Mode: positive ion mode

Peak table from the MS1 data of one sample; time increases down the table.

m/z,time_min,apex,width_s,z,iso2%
351.208,7.21,5.5e1,8,-,-
293.206,7.22,5.7e1,9,-,-
364.133,7.22,4.4e1,5,-,-
130.005,7.26,1.0e1,3,-,-
117.935,7.26,1.1e1,5,-,-
186.954,7.27,5.7e1,10,-,-
111.519,7.28,1.3e1,4,-,-
675.227,7.28,9.1e0,2,-,-
114.968,7.29,1.6e1,10,-,-
126.963,7.29,8.3e0,3,-,-
115.963,7.30,2.5e1,9,-,-
241.881,7.31,1.5e1,6,-,-
169.976,7.31,2.5e1,5,-,-
143.960,7.32,1.4e1,5,-,-
303.882,7.32,1.2e1,6,-,-
159.963,7.34,1.4e1,6,-,-
141.959,7.35,5.1e1,5,-,-
128.948,7.36,6.1e1,4,-,-
528.147,7.37,1.6e1,3,-,-
241.885,7.38,1.5e1,3,-,-
130.965,7.39,6.5e1,55,-,-
112.956,7.41,2.1e1,4,-,-
100.505,7.42,1.8e1,8,-,-
184.978,7.42,1.0e1,3,-,-
157.997,7.43,1.6e1,7,-,-
236.934,7.43,9.1e0,5,-,-
115.967,7.45,1.6e1,5,-,-
114.971,7.45,1.4e1,13,-,-
159.957,7.45,1.2e1,5,-,-
165.983,7.45,8.6e0,6,-,-
111.519,7.46,9.1e0,7,-,-
112.015,7.47,3.4e1,7,-,-
111.982,7.48,2.7e1,24,-,-
401.175,7.48,1.3e1,5,-,-
113.963,7.49,6.5e1,31,-,-
307.084,7.49,1.6e1,4,-,-
396.211,7.49,1.0e1,3,-,-
186.955,7.50,5.4e1,20,-,-
159.965,7.50,1.5e1,5,-,-
307.078,7.50,1.5e1,3,-,-
385.167,7.51,1.5e1,4,-,-
165.124,7.54,2.2e1,2,-,-
195.135,7.56,2.3e1,9,-,-
147.112,7.56,1.7e1,5,-,-
100.507,7.57,1.9e1,15,-,-
157.999,7.57,1.3e1,6,-,-
147.117,7.58,1.4e1,7,-,-
111.979,7.59,2.7e1,6,-,-
159.960,7.59,1.1e1,4,-,-
154.996,7.59,1.1e1,4,-,-
167.139,7.60,1.0e1,7,-,-
162.135,7.61,1.8e1,4,-,-
143.960,7.61,1.5e1,3,-,-
184.984,7.61,1.1e1,4,-,-
237.147,7.63,3.3e1,6,-,-
366.156,7.63,1.4e1,4,-,-
111.515,7.64,1.2e1,6,-,-
268.076,7.64,1.8e1,5,-,-
115.963,7.64,1.7e1,3,-,-
130.011,7.64,8.5e0,3,-,-
111.981,7.65,2.9e1,9,-,-
149.123,7.66,1.5e1,5,-,-
112.520,7.66,1.0e1,4,-,-
113.960,7.68,4.7e1,5,-,-
195.139,7.68,3.1e1,5,-,-
159.115,7.68,8.6e0,4,-,-
353.227,7.69,6.6e1,14,-,-
307.083,7.69,2.7e1,7,-,-
115.958,7.69,1.7e1,3,-,-
171.992,7.69,1.5e1,7,-,-
195.135,7.70,3.0e1,3,-,-
177.129,7.70,1.2e1,5,-,-
149.951,7.70,9.1e0,7,-,-
186.958,7.71,4.1e1,9,-,-
241.883,7.72,1.5e1,5,-,-
156.962,7.73,1.4e1,5,-,-
154.981,7.73,1.2e1,4,-,-
536.146,7.76,9.1e0,5,-,-
269.081,7.77,6.4e1,14,-,-
504.199,7.77,1.0e1,4,-,-
197.152,7.78,6.2e1,11,-,-
483.227,7.78,5.2e1,4,-,-
119.081,7.78,2.1e1,8,-,-
485.225,7.78,1.7e1,4,-,-
121.105,7.78,1.0e1,5,-,-
169.976,7.79,2.0e1,6,-,-
121.100,7.79,1.2e1,5,-,-
309.095,7.79,1.2e1,4,-,-
105.067,7.80,1.4e1,5,-,-
114.971,7.81,1.1e1,5,-,-
113.011,7.81,1.0e1,11,-,-
112.952,7.82,1.4e1,6,-,-
607.296,7.83,2.5e1,6,-,-
182.980,7.83,9.1e0,3,-,-
110.016,7.84,2.4e1,26,-,-
301.247,7.85,2.4e1,4,-,-
141.956,7.86,4.9e1,13,-,-
113.961,7.86,4.7e1,4,-,-
112.516,7.86,1.3e1,3,-,-
303.875,7.86,1.2e1,5,-,-
283.244,7.86,1.1e1,5,-,-
145.928,7.87,1.7e1,5,-,-
157.079,7.88,1.0e1,5,-,-
130.965,7.89,5.6e1,4,-,-
159.962,7.89,1.3e1,5,-,-
186.957,7.90,5.5e1,24,-,-
130.965,7.93,5.8e1,31,-,-
550.308,7.94,2.9e1,4,-,-
111.980,7.94,2.1e1,7,-,-
156.968,7.94,1.6e1,4,-,-
302.247,7.96,1.0e1,3,-,-
608.308,7.96,9.1e0,5,-,-
505.285,7.96,9.1e0,3,-,-
145.927,7.97,1.9e1,7,-,-
169.976,7.98,1.7e1,6,-,-
154.988,7.98,1.5e1,5,-,-
159.961,7.98,1.2e1,7,-,-
680.268,8.00,1.2e1,5,-,-
679.253,8.02,1.4e1,7,-,-
149.944,8.02,1.2e1,4,-,-
531.290,8.03,2.3e1,6,-,-
303.875,8.03,9.1e0,5,-,-
607.301,8.04,3.4e1,10,1,-
257.221,8.04,2.1e1,5,-,-
149.022,8.04,1.0e1,4,-,-
639.235,8.05,2.3e1,11,-,-
636.232,8.05,1.3e1,5,-,-
531.281,8.06,2.7e1,3,-,-
100.506,8.06,2.1e1,12,-,-
184.982,8.06,1.3e1,7,-,-
111.516,8.06,1.2e1,4,-,-
139.987,8.07,1.7e1,6,-,-
283.239,8.07,1.7e1,6,-,-
156.960,8.07,1.0e1,6,-,-
532.306,8.07,1.0e1,3,-,-
638.228,8.08,3.5e1,7,-,-
110.014,8.08,2.7e1,4,-,-
137.986,8.08,8.1e0,5,-,-
114.971,8.09,1.3e1,4,-,-
157.997,8.10,1.3e1,4,-,-
140.991,8.10,1.0e1,4,-,-
156.975,8.11,1.3e1,6,-,-
143.959,8.12,1.2e1,4,-,-
112.959,8.13,1.5e1,6,-,-
113.963,8.14,6.4e1,40,-,-
143.956,8.15,1.7e1,7,-,-
115.964,8.15,1.6e1,5,-,-
112.013,8.16,4.2e1,28,-,-
111.517,8.19,1.2e1,3,-,-
113.965,8.19,6.0e1,6,-,-
117.932,8.20,9.1e0,7,-,-
113.016,8.22,9.1e0,3,-,-
171.983,8.24,1.4e1,4,-,-
139.986,8.25,2.0e1,4,-,-
145.929,8.25,2.0e1,5,-,-
130.008,8.26,1.2e1,5,-,-
169.976,8.28,2.2e1,14,-,-
154.990,8.30,1.9e1,3,-,-
157.999,8.30,1.3e1,5,-,-
141.956,8.32,4.3e1,4,-,-
100.505,8.32,2.1e1,9,-,-
228.188,8.34,1.6e1,3,-,-
143.958,8.35,1.8e1,13,-,-
241.884,8.37,1.7e1,5,-,-
130.013,8.39,1.1e1,5,-,-
100.509,8.40,1.8e1,8,-,-
159.961,8.41,1.5e1,3,-,-
157.083,8.42,1.1e1,4,1,-
154.989,8.44,1.8e1,7,-,-
112.958,8.45,1.9e1,8,-,-
236.945,8.46,1.1e1,4,-,-
126.959,8.46,9.1e0,3,-,-
113.012,8.48,1.1e1,4,-,-
128.950,8.52,5.9e1,46,-,-
186.953,8.52,5.0e1,21,-,-
143.953,8.52,1.3e1,5,-,-
139.988,8.54,2.4e1,10,-,-
140.991,8.54,1.1e1,15,-,-
110.017,8.55,3.5e1,28,-,-
171.994,8.56,1.5e1,4,-,-
126.957,8.57,1.2e1,4,-,-
141.956,8.58,3.8e1,3,-,-
111.982,8.58,2.7e1,49,-,-
156.964,8.59,1.0e1,5,-,-
143.965,8.61,1.4e1,4,-,-
114.966,8.62,1.6e1,7,-,-
265.110,8.63,1.9e1,4,-,-
159.963,8.63,1.6e1,4,-,-
158.000,8.64,1.4e1,7,-,-
113.964,8.65,6.2e1,17,-,-
142.971,8.66,1.0e1,3,-,-
111.519,8.67,1.5e1,9,-,-
129.958,8.67,8.1e0,7,-,-
112.958,8.68,1.9e1,10,-,-
141.958,8.71,5.1e1,10,-,-
111.515,8.71,1.1e1,5,-,-
100.507,8.73,2.0e1,13,-,-
157.996,8.74,1.6e1,5,-,-
115.965,8.75,2.1e1,4,-,-
138.976,8.75,8.1e0,10,-,-
157.079,8.77,9.6e0,7,-,-
241.882,8.78,2.3e1,10,-,-
186.958,8.80,4.8e1,5,-,-
113.015,8.80,1.1e1,5,-,-
110.016,8.83,3.0e1,17,-,-
111.979,8.83,2.3e1,8,-,-
117.934,8.84,9.1e0,8,-,-
145.925,8.85,1.5e1,8,-,-
303.872,8.85,1.1e1,5,-,-
184.984,8.86,1.5e1,7,-,-
141.955,8.87,4.4e1,4,-,-
143.954,8.87,1.5e1,4,-,-
111.521,8.88,2.0e1,8,-,-
112.514,8.88,9.1e0,4,-,-
130.004,8.88,9.1e0,5,-,-
154.990,8.90,1.4e1,5,-,-
157.999,8.91,1.8e1,8,-,-
186.956,8.92,5.2e1,7,-,-
410.172,8.92,2.5e1,3,-,-
115.964,8.92,2.0e1,21,-,-
159.964,8.92,1.8e1,6,-,-
388.186,8.93,5.9e1,6,-,-
141.960,8.93,4.9e1,6,-,-
140.989,8.94,2.0e1,5,-,-
466.207,8.96,1.8e1,5,-,-
100.007,8.96,1.1e1,4,-,-
121.064,8.96,1.6e1,10,-,-
169.975,8.97,1.7e1,5,-,-
474.243,8.97,1.1e1,5,-,-
110.018,9.01,3.1e1,12,-,-
158.004,9.01,1.9e1,8,-,-
112.959,9.01,1.5e1,4,-,-
139.985,9.04,2.3e1,9,-,-
145.933,9.04,1.7e1,4,-,-
126.960,9.05,1.1e1,4,-,-
404.193,9.06,1.5e1,4,-,-
411.167,9.07,9.1e0,3,-,-
113.963,9.09,6.6e1,75,-,-
111.517,9.09,1.9e1,5,-,-
159.965,9.09,1.7e1,9,-,-
140.989,9.09,9.1e0,4,-,-
141.958,9.12,5.2e1,6,-,-
142.964,9.12,1.3e1,4,-,-
114.965,9.12,9.1e0,2,-,-
110.015,9.12,2.9e1,12,-,-
139.988,9.12,2.3e1,9,-,-
267.119,9.12,1.9e1,5,-,-
433.236,9.14,3.9e1,5,-,-
410.166,9.14,3.0e1,6,-,-
388.176,9.15,6.2e1,5,-,-
111.521,9.15,1.5e1,5,-,-
111.982,9.16,2.6e1,12,-,-
114.971,9.17,1.1e1,5,-,-
126.970,9.17,9.1e0,5,-,-
105.069,9.18,3.4e1,16,-,-
474.253,9.18,1.1e1,6,-,-
144.990,9.18,1.0e1,4,-,-
121.064,9.19,2.3e1,4,-,-
486.099,9.21,1.7e1,8,-,-
159.963,9.21,1.6e1,8,-,-
115.962,9.22,2.4e1,7,-,-
433.241,9.23,3.6e1,7,-,-
466.221,9.23,3.2e1,9,-,-
112.958,9.23,1.7e1,13,-,-
467.238,9.23,9.6e0,8,-,-
186.959,9.23,4.7e1,6,-,-
111.981,9.25,2.3e1,13,-,-
795.330,9.26,1.6e1,3,-,-
142.963,9.26,1.0e1,5,-,-
157.081,9.26,1.0e1,4,-,-
105.068,9.28,3.7e1,4,-,-
404.207,9.28,2.4e1,3,-,-
139.983,9.28,3.2e1,4,-,-
110.017,9.32,3.4e1,11,-,-
141.958,9.33,5.0e1,14,-,-
115.965,9.33,2.2e1,12,-,-
112.961,9.34,2.0e1,4,-,-
117.966,9.39,8.1e0,4,-,-
130.967,9.40,5.1e1,26,-,-
157.081,9.41,1.2e1,8,-,-
112.521,9.41,9.1e0,8,-,-
186.955,9.44,4.9e1,26,-,-
159.961,9.44,1.4e1,3,-,-
154.983,9.47,1.9e1,4,-,-
111.977,9.47,1.8e1,3,-,-
241.877,9.47,1.3e1,5,-,-
112.014,9.48,5.3e1,80,-,-
139.985,9.48,3.2e1,3,-,-
113.016,9.48,1.1e1,5,-,-
100.009,9.50,9.1e0,9,-,-
114.978,9.51,1.2e1,4,-,-
143.960,9.53,1.7e1,3,-,-
186.956,9.55,5.1e1,28,-,-
130.008,9.56,9.1e0,7,-,-
241.887,9.57,2.4e1,4,-,-
112.956,9.57,1.6e1,4,-,-
145.928,9.57,1.4e1,6,-,-
112.511,9.57,1.1e1,5,-,-
182.984,9.58,1.1e1,7,-,-
140.991,9.59,1.0e1,4,-,-
140.999,9.60,1.1e1,7,-,-
143.960,9.61,2.0e1,7,-,-
141.956,9.61,4.3e1,9,-,-
111.518,9.61,2.4e1,5,-,-
114.966,9.63,1.0e1,5,-,-
115.962,9.67,2.7e1,14,-,-
112.515,9.67,1.3e1,3,-,-
112.953,9.69,1.0e1,5,-,-
128.949,9.71,4.8e1,4,-,-
241.882,9.72,1.7e1,3,-,-
113.013,9.72,1.0e1,6,-,-
110.016,9.72,3.1e1,28,-,-
111.516,9.72,1.4e1,5,-,-
142.963,9.72,8.7e0,11,-,-
145.934,9.75,2.1e1,5,-,-
184.987,9.75,2.0e1,5,-,-
154.991,9.79,1.2e1,4,-,-
111.979,9.80,2.6e1,10,-,-
101.069,9.80,9.1e0,5,-,-
130.009,9.80,9.1e0,6,-,-
128.951,9.81,5.6e1,33,-,-
241.882,9.82,2.0e1,5,-,-
130.968,9.83,4.0e1,4,-,-
171.995,9.83,1.3e1,9,-,-
128.950,9.86,4.2e1,2,-,-
111.516,9.86,1.4e1,5,-,-
143.958,9.87,2.4e1,5,-,-
184.983,9.87,1.5e1,3,-,-
128.953,9.89,4.8e1,28,-,-
169.978,9.89,1.2e1,8,-,-
112.516,9.89,9.9e0,8,-,-
143.955,9.91,2.3e1,6,-,-
258.882,9.91,1.1e1,3,-,-
130.005,9.93,8.6e0,4,-,-
154.984,9.96,2.1e1,4,-,-
115.966,9.96,1.6e1,6,-,-
153.982,9.97,1.5e1,4,-,-
241.880,9.99,1.6e1,4,-,-
182.983,10.00,1.5e1,4,-,-
159.960,10.03,1.0e1,10,-,-
113.963,10.05,6.2e1,11,-,-
139.986,10.05,2.2e1,3,-,-
115.966,10.05,1.9e1,8,-,-
183.086,10.05,1.1e1,6,-,-
258.888,10.05,9.9e0,6,-,-
130.964,10.05,5.1e1,27,-,-
346.294,10.06,1.7e1,5,-,-
182.975,10.08,2.6e1,4,-,-
184.983,10.08,2.2e1,9,-,-
186.959,10.10,4.6e1,6,-,-
353.270,10.10,2.2e1,4,-,-
140.994,10.10,1.8e1,5,-,-
169.982,10.10,1.7e1,6,-,-
730.286,10.10,1.0e1,2,-,-
145.925,10.11,1.0e1,7,-,-
141.959,10.12,5.1e1,20,-,-
110.016,10.12,3.1e1,39,-,-
111.980,10.12,2.5e1,7,-,-
113.013,10.13,1.4e1,4,-,-
700.349,10.13,9.1e0,6,-,-
699.348,10.17,2.6e1,5,-,-
659.367,10.17,1.1e1,5,-,-
117.956,10.18,1.2e1,8,-,-
154.993,10.18,1.1e1,4,-,-
113.019,10.18,1.0e1,3,-,-
100.507,10.20,2.8e1,59,-,-
476.273,10.20,2.2e1,4,-,-
100.009,10.20,9.1e0,4,-,-
157.082,10.21,1.6e1,7,-,-
159.960,10.21,1.2e1,3,-,-
139.985,10.22,2.5e1,4,-,-
112.966,10.24,1.9e1,5,-,-
497.301,10.25,1.4e1,3,-,-
114.971,10.25,1.0e1,7,-,-
353.271,10.26,2.4e1,6,-,-
519.320,10.27,4.4e1,3,-,-
139.988,10.27,2.7e1,7,-,-
353.260,10.27,2.5e1,5,-,-
158.001,10.27,1.7e1,12,-,-
130.966,10.27,3.1e1,15,-,-
169.972,10.28,1.5e1,3,-,-
182.969,10.28,1.4e1,6,-,-
241.886,10.29,1.9e1,10,-,-
381.252,10.30,2.7e1,5,-,-
337.229,10.31,5.1e1,7,-,-
101.067,10.31,1.3e1,7,-,-
159.964,10.31,1.2e1,3,-,-
521.276,10.31,1.1e1,3,-,-
112.960,10.32,1.7e1,8,-,-
140.995,10.32,1.2e1,2,-,-
111.983,10.33,1.8e1,10,-,-
169.977,10.33,1.7e1,6,-,-
520.269,10.33,1.5e1,6,-,-
360.309,10.34,1.2e1,5,-,-
156.967,10.34,1.0e1,5,-,-
171.990,10.35,1.0e1,7,-,-
186.957,10.36,4.4e1,17,-,-
497.304,10.37,1.7e1,6,-,-
140.991,10.37,1.2e1,4,-,-
143.957,10.38,1.8e1,11,-,-
